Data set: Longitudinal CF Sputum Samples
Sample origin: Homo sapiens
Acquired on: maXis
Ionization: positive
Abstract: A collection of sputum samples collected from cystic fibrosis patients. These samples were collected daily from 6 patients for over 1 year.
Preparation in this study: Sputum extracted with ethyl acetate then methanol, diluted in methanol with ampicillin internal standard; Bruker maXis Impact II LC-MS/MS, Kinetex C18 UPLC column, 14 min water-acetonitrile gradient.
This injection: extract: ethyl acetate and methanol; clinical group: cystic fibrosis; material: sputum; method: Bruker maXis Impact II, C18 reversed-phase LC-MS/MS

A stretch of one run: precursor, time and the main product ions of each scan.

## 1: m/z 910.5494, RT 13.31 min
Product m/z | Rel. Int.
184.0705 | 30
283.0178 | 100
283.0772 | 6
284.0181 | 7
301.0268 | 6
322.1526 | 6
605.5419 | 6
625.2813 | 4
627.5505 | 9
628.5479 | 8
629.5578 | 17
630.5469 | 21
631.5625 | 5
649.5112 | 13
651.5217 | 6
667.5337 | 5
907.5329 | 10
908.5298 | 6
910.5480 | 18

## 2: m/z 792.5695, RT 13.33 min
Product m/z | Rel. Int.
184.0709 | 56
265.2508 | 5
267.2685 | 7
339.2895 | 5
352.2830 | 5
603.5316 | 6
604.5286 | 6
605.5500 | 100
606.5506 | 54
607.5580 | 14
789.6219 | 4

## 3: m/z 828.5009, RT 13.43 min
Product m/z | Rel. Int.
184.0704 | 100
274.0935 | 9
289.2109 | 8
294.1091 | 8
366.1361 | 12
420.0585 | 8
457.2171 | 10
459.2399 | 9
462.2169 | 8
475.2077 | 13
477.2262 | 18
478.2311 | 11
495.2225 | 13
495.2560 | 19
546.2487 | 33
600.3489 | 8
605.5583 | 16
606.5433 | 12
627.5342 | 8
696.1870 | 8
719.3173 | 10
739.4590 | 10
740.4549 | 13
741.4777 | 97
742.4742 | 24
743.4674 | 12
769.6694 | 9
772.0206 | 8

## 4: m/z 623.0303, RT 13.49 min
Product m/z | Rel. Int.
116.0831 | 14
129.0951 | 23
136.0690 | 29
137.1238 | 14
143.1177 | 13
167.0998 | 14
229.1201 | 12
250.9334 | 13
267.9723 | 18
284.9488 | 16
286.0317 | 18
290.9864 | 13
331.9233 | 17
376.0470 | 19
393.9733 | 19
415.9715 | 24
433.9781 | 13
458.0113 | 14
463.7722 | 12
477.9850 | 33
485.4633 | 17
506.9702 | 13
513.7421 | 13
516.4709 | 13
540.0085 | 92
558.0149 | 21
592.0796 | 15
623.0344 | 100

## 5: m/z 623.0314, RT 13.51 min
Product m/z | Rel. Int.
91.0467 | 10
123.1089 | 11
188.9191 | 10
243.9155 | 10
267.1109 | 10
289.9393 | 17
311.9433 | 10
331.9467 | 15
351.9698 | 12
367.0244 | 10
391.9716 | 11
413.9823 | 10
434.8173 | 10
435.9747 | 11
444.0298 | 13
455.9830 | 20
468.0383 | 10
475.9933 | 36
477.9896 | 20
495.1498 | 13
535.6718 | 11
540.0021 | 100
541.0103 | 11
549.2761 | 12
558.0156 | 35
602.0989 | 10
612.8275 | 11
623.0264 | 74

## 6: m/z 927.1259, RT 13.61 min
Product m/z | Rel. Int.
231.0594 | 5
281.1653 | 5
294.9423 | 4
296.9384 | 7
303.0200 | 6
334.1152 | 6
362.1111 | 7
531.2741 | 6
603.6466 | 4
713.6524 | 5
715.3383 | 6
720.8386 | 6
726.1160 | 6
729.7084 | 4
774.6245 | 4
835.7692 | 7
840.5314 | 5
850.5804 | 4
879.8073 | 5
880.5013 | 5
884.0299 | 4
911.3475 | 4
922.0187 | 28
923.0062 | 100
923.0987 | 5
924.0268 | 55
925.0280 | 12
925.5486 | 6

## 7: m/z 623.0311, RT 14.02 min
Product m/z | Rel. Int.
121.9950 | 8
125.9847 | 14
182.9654 | 8
228.0775 | 7
274.9641 | 7
289.9440 | 15
290.9215 | 10
291.9316 | 7
309.9408 | 7
327.9979 | 7
353.9574 | 7
373.9680 | 9
394.9729 | 10
395.9626 | 9
430.8956 | 9
434.7427 | 7
437.8833 | 7
447.7980 | 8
455.9823 | 25
475.9931 | 20
477.9908 | 31
478.0867 | 10
478.9884 | 9
495.9919 | 8
540.0074 | 100
541.0031 | 10
558.0148 | 18
623.0345 | 88
